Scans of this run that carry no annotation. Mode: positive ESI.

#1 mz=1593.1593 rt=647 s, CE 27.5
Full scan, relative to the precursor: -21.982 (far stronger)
mz,intensity
122.457,3
124.528,3
125.000,4
128.751,3
131.628,3
146.982,75
168.997,4
184.074,97
198.090,10
240.556,5
341.303,7
356.680,5
454.270,6
469.273,6
504.687,6
577.526,25
578.524,11
593.393,5
599.503,41
600.507,42
649.518,100
650.525,54
723.494,29
724.503,22
773.512,42
774.516,23
782.571,29
783.575,20
832.589,30
833.589,19
1295.624,7

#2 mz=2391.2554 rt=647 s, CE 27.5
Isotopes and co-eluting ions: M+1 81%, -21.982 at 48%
mz,intensity
184.074,100
185.078,6
186.077,4
189.096,4
198.089,13
362.332,5
424.849,5
433.029,5
577.522,8
599.502,17
600.506,5
625.518,12
626.521,9
649.516,58
650.524,13
723.491,20
724.503,5
773.513,21
774.525,6
782.572,20
783.571,7
832.583,35
833.595,7
1171.955,6
1655.722,7
1851.267,6

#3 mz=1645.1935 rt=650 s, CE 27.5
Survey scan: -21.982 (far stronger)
mz,intensity
124.592,1
125.000,5
144.819,1
146.982,17
159.995,2
184.074,100
185.078,5
186.524,2
198.090,4
264.934,2
337.796,2
341.307,3
649.520,29
650.522,35
651.523,25
652.534,5
675.550,3
773.510,13
774.513,11
775.524,6
832.592,5
833.598,9
834.597,7
835.602,3
1088.347,3
1101.852,3

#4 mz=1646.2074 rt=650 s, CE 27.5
mz,intensity
125.000,3
146.982,1
184.074,100
185.077,1
198.089,2
649.525,1
650.527,2
651.523,2
810.614,2
836.624,2

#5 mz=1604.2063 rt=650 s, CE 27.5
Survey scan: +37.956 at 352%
mz,intensity
125.000,2
184.074,100
185.077,3
198.089,2
531.369,1
754.696,1
794.609,1
810.603,1
854.687,1

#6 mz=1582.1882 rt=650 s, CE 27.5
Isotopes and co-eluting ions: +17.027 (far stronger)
mz,intensity
146.470,2
146.982,3
158.816,2
163.653,2
184.074,100
185.077,8
327.822,2
649.521,4
1029.098,4
1114.621,3
1217.059,4

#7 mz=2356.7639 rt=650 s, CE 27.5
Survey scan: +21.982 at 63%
mz,intensity
184.074,100
189.070,5
192.695,4
214.577,5
278.759,4
389.636,6
760.589,6

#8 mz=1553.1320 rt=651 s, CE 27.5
mz,intensity
151.916,6
155.150,6
184.074,100
188.915,7
189.043,8
230.382,7
238.580,7
258.531,8
275.747,8
278.693,8

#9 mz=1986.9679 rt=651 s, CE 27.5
mz,intensity
143.662,3
146.194,3
146.982,13
184.074,100
198.089,6
289.625,4
344.458,4
345.647,4
505.503,4
599.508,8
612.478,5
649.521,18
650.521,7
723.491,6
773.510,15
782.577,8
832.586,10
1175.150,5
1865.913,6

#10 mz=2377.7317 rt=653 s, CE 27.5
mz,intensity
181.340,14
184.074,100
184.426,14
355.171,19
422.598,18
773.500,28
1478.414,23
2159.965,31

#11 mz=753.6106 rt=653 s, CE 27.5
mz,intensity
53.937,1
86.097,3
91.950,11
91.956,2
184.074,100
708.134,2

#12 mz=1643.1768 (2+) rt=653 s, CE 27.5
mz,intensity
341.306,5
469.271,1
489.241,3
627.536,6
628.538,4
649.519,100
650.522,53
651.524,2
773.511,54
774.372,1
774.515,31
775.518,1
824.620,2
832.585,60
833.588,40
834.590,2

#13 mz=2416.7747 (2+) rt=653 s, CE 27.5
mz,intensity
364.882,3
489.251,3
507.465,4
577.522,3
599.505,8
600.508,5
625.514,11
626.524,5
627.539,5
628.535,4
649.518,80
650.522,32
651.528,5
723.487,13
724.500,4
749.519,11
750.519,5
773.511,60
774.512,25
775.520,5
782.567,21
783.575,10
808.589,17
809.590,7
810.596,14
811.603,5
832.585,100
833.590,40
834.594,12
1087.260,3
1592.170,3
1598.080,4
1642.184,6
1643.192,4
2133.634,4
2234.423,4

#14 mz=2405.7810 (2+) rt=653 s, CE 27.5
mz,intensity
507.347,10
507.410,12
599.504,16
600.503,9
606.506,8
625.518,22
626.520,11
649.519,91
650.525,56
651.527,13
723.500,19
724.501,13
730.733,8
749.511,13
750.513,17
760.589,15
773.513,73
774.519,32
782.571,36
783.575,17
784.572,13
786.599,17
808.586,34
809.592,26
810.601,100
810.726,9
811.615,36
812.613,12
824.625,14
832.588,92
833.590,83
834.599,31
835.592,11
1620.179,16
2100.646,12
2399.760,10

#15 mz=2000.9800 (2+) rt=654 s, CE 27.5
mz,intensity
349.349,4
384.815,4
524.377,5
599.507,7
625.521,6
626.529,9
649.517,37
650.524,20
723.496,6
736.696,5
749.514,7
760.586,21
761.598,5
773.505,19
774.513,10
782.569,11
783.576,8
786.603,10
787.607,5
808.582,10
809.596,8
810.601,100
811.608,32
832.585,34
833.584,21
1296.767,5
1570.173,9
1571.200,7
1620.199,15
1621.220,9
3371.965,6

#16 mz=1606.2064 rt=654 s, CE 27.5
mz,intensity
125.000,4
128.013,1
146.718,1
146.971,1
146.982,7
147.802,1
184.074,100
184.098,2
185.077,5
198.089,4
236.917,1
340.169,2
351.567,2
599.509,3
625.517,3
627.547,2
649.518,17
650.527,4
723.495,4
773.517,4
832.588,3

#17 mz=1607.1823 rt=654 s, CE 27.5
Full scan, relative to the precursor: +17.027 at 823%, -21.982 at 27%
mz,intensity
125.000,3
146.982,9
184.074,100
184.098,2
185.078,6
198.089,4
341.308,2
394.616,1
506.365,1
526.332,3
577.528,2
599.505,4
600.506,1
625.522,3
649.519,18
650.521,8
723.500,2
773.514,8
774.519,3
775.496,1
782.571,2
810.604,3
832.587,5
833.594,2

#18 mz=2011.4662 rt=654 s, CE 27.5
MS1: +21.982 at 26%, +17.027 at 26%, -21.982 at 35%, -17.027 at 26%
mz,intensity
146.982,26
153.699,2
176.734,2
180.516,2
184.074,100
198.090,14
201.050,2
227.173,2
284.590,2
341.308,5
489.241,3
577.522,6
599.504,14
600.505,4
603.547,4
625.521,13
626.521,4
627.538,7
628.545,3
649.519,91
650.519,26
723.498,11
724.501,5
749.515,8
773.512,36
774.514,16
782.560,12
808.590,9
810.612,7
832.587,37
833.589,10
1192.622,3
1762.122,4
1772.623,3

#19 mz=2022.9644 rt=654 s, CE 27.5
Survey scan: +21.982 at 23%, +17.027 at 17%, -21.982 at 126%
mz,intensity
146.982,25
157.678,1
184.074,13
197.994,1
198.090,10
218.095,1
304.698,1
341.305,5
489.242,3
577.524,3
599.502,12
600.509,4
627.540,7
649.425,1
649.519,100
650.522,28
651.520,3
723.491,10
724.497,3
773.512,43
774.511,11
782.562,10
783.562,3
810.607,3
832.586,33
833.588,13
834.602,3
1052.766,2
1277.768,3
1282.363,2

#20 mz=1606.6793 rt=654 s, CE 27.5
mz,intensity
125.000,3
146.982,9
184.074,100
184.098,1
185.077,4
198.089,5
306.208,1
376.499,1
414.908,1
526.332,2
577.519,2
599.503,5
600.502,1
625.515,2
627.533,2
633.919,2
649.518,20
650.520,6
723.498,2
773.510,7
774.516,3
783.573,2
788.134,2
810.606,2
832.584,7
833.585,2
920.283,2

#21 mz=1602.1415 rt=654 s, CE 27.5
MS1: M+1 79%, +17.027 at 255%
mz,intensity
114.214,2
125.000,4
146.982,2
184.074,100
185.077,4
186.078,3
200.292,2
203.541,2
525.173,2
574.370,3
600.689,3
649.516,5
650.518,3
690.345,3
747.197,3
773.516,4
810.601,3
904.208,3

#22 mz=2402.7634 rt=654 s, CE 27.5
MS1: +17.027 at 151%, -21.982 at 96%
mz,intensity
166.530,4
184.074,65
198.089,18
232.362,5
341.304,6
534.784,8
599.507,29
629.429,7
649.520,100
650.521,37
723.497,18
773.512,50
774.512,11
782.569,27
785.481,7
832.583,41
833.588,20
1030.508,10
1330.361,8

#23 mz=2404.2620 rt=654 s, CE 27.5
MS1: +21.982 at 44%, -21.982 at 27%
mz,intensity
165.712,3
171.943,3
177.753,3
184.074,67
198.090,12
341.598,4
346.306,4
377.291,4
577.523,9
599.503,29
600.510,12
625.521,9
627.539,9
649.518,100
650.525,48
651.529,6
723.494,23
724.495,7
773.514,41
774.518,21
775.513,7
782.571,32
783.577,9
808.590,6
810.602,9
832.587,47
833.588,22
834.599,9
1340.315,5

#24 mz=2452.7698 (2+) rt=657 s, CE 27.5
mz,intensity
341.306,3
365.212,1
489.239,3
494.037,2
627.533,6
628.535,2
649.427,2
649.519,93
650.523,22
651.523,2
674.455,1
713.239,1
773.369,3
773.512,61
774.517,15
782.564,2
824.623,4
832.586,100
833.589,25
834.600,3
892.554,2
911.767,1
1048.879,1
1253.780,1
1558.699,2
1642.170,7
1643.165,4
1799.757,2
3232.323,2

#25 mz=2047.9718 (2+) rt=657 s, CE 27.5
mz,intensity
341.307,4
469.273,1
489.242,3
506.364,1
526.333,1
627.537,7
628.540,2
649.519,100
650.522,27
650.629,2
651.534,2
773.385,1
773.512,64
774.514,19
774.643,1
775.520,3
824.616,2
825.632,1
832.450,1
832.585,88
833.590,27
834.591,3
904.956,1
1168.198,1
1642.168,4
1643.196,4
1651.890,1
1996.844,1

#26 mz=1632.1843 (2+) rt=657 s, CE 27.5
mz,intensity
244.588,2
262.653,2
315.470,2
341.304,4
360.615,2
489.239,3
506.363,9
526.329,16
625.523,7
626.521,7
627.534,9
628.541,4
649.518,100
650.523,52
651.531,11
749.511,5
750.516,4
771.404,2
773.511,52
774.516,30
775.518,8
808.583,7
809.595,6
810.606,25
811.607,12
812.612,3
824.620,4
832.584,66
833.587,40
834.598,11
1226.901,4
1234.512,3
1632.174,6
1643.208,3
1644.216,3
2950.023,3

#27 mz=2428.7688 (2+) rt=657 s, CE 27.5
mz,intensity
404.533,2
489.243,2
507.502,2
599.503,8
600.506,3
625.518,6
627.537,7
628.538,3
649.518,92
650.522,32
651.532,7
723.497,8
724.503,3
743.898,2
749.515,6
773.512,56
774.512,23
775.520,6
782.570,15
783.570,8
808.582,11
809.583,3
810.607,3
824.624,4
832.424,3
832.586,100
833.587,41
834.593,8
1592.146,3
1642.182,7
1834.166,3
2412.528,2
4285.848,3

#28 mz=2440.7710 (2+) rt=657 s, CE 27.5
mz,intensity
384.981,3
588.740,3
599.508,6
625.520,8
627.530,6
649.518,93
650.524,22
664.568,3
749.515,16
773.514,58
774.517,20
782.590,5
783.580,3
808.583,17
809.594,5
810.604,7
824.628,5
832.586,100
833.587,33
944.084,4
1602.827,4
1618.149,4
1642.177,10
1643.197,6
2101.998,6
2510.968,4
4138.487,5

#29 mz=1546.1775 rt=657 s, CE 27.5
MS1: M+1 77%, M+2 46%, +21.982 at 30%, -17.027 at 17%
mz,intensity
125.000,2
184.050,1
184.074,100
185.077,1
198.090,2
453.519,1
559.123,1
569.100,1
760.589,3
786.608,3

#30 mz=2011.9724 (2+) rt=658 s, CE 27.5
mz,intensity
281.351,3
599.500,18
600.511,5
603.535,5
625.518,16
626.523,7
627.537,7
649.519,100
650.520,44
651.529,11
723.493,15
724.497,8
749.513,15
750.506,8
760.587,4
773.510,72
774.511,30
782.568,28
783.576,13
808.586,19
809.590,13
810.602,14
824.630,5
832.585,96
833.591,48
834.598,9
1286.157,4
1325.212,4
3684.057,5

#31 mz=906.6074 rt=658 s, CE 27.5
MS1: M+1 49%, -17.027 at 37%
mz,intensity
91.949,100
91.955,55
270.771,17
312.088,20
335.143,20
342.194,22
499.723,21
535.592,26
811.545,21

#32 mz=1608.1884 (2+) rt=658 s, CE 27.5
mz,intensity
423.316,14
526.334,43
577.520,21
599.511,17
625.516,19
626.518,16
649.522,100
650.521,45
651.528,20
760.589,15
773.515,54
774.518,43
782.575,22
783.574,19
798.621,27
808.587,22
810.607,62
811.602,33
832.581,85
833.587,34
834.587,33
1608.193,28

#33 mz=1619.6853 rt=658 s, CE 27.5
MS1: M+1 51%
mz,intensity
125.000,2
146.982,3
184.074,100
198.090,2
625.523,1
626.523,2
649.518,5
650.526,3
773.511,2
810.604,6
833.600,1
1276.309,1

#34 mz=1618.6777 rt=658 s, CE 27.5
mz,intensity
122.122,1
130.296,1
146.982,54
164.214,2
166.626,1
184.074,25
198.090,10
238.788,2
264.267,3
341.307,6
489.242,3
577.521,4
599.507,9
603.538,11
625.519,38
626.526,3
627.539,8
649.518,100
650.523,29
651.533,6
723.497,5
749.510,16
773.511,39
774.516,9
775.521,4
808.587,18
832.586,29
833.590,9

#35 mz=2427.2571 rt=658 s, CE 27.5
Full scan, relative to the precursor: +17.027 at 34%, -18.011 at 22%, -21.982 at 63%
mz,intensity
167.800,6
184.073,57
194.022,7
198.089,11
241.796,8
256.342,8
456.084,8
497.441,10
555.312,10
599.504,15
649.518,100
650.526,19
773.516,26
774.525,15
832.586,38
833.589,15
1097.832,10
1192.027,11

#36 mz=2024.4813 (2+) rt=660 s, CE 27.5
mz,intensity
325.991,5
341.308,5
448.376,5
603.536,7
625.520,34
626.525,12
627.535,9
649.518,100
650.522,37
651.529,13
726.517,5
749.512,28
750.519,13
773.514,66
774.513,23
775.525,7
782.574,7
808.586,56
809.591,17
810.600,12
832.585,97
833.588,50
834.601,13
938.564,6
1643.181,8
3716.177,8

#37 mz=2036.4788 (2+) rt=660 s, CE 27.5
mz,intensity
319.566,6
392.201,6
415.102,6
625.521,23
626.519,8
636.497,6
649.519,100
650.528,38
651.527,11
749.515,13
773.513,53
774.517,20
808.585,26
809.590,8
832.583,94
833.592,34
834.599,9

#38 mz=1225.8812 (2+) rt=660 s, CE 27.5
mz,intensity
177.673,3
178.396,4
341.309,5
361.485,4
555.502,5
603.536,13
625.521,34
626.522,9
627.540,11
649.519,100
650.518,34
749.507,22
750.525,7
773.511,48
774.517,16
808.579,29
809.591,14
832.589,48
833.590,21
1291.199,5
1315.265,6

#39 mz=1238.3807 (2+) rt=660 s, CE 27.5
mz,intensity
179.285,7
201.707,8
249.426,9
288.907,9
341.308,13
649.520,100
650.521,67
773.509,55
774.513,19
832.584,47
833.596,29
957.075,12
1138.774,15
2188.853,14
2422.524,15

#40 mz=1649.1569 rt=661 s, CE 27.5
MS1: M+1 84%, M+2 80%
mz,intensity
125.000,3
146.982,2
184.074,100
184.098,2
185.077,4
265.392,1
292.370,1
302.574,1
308.465,1
364.334,1
442.706,1
491.796,1
872.444,2
901.255,1
1618.783,2

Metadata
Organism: Mus musculus
Mass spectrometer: Thermo Q Exactive Orbitrap
Treatment: dimethyl fumarate
Material: blood plasma
Medium: linoleic acid-enriched diet
Sample: chromatography: Reversed phase; Thermo Acclaim C30 (150 x 2.1mm,3um)
Project: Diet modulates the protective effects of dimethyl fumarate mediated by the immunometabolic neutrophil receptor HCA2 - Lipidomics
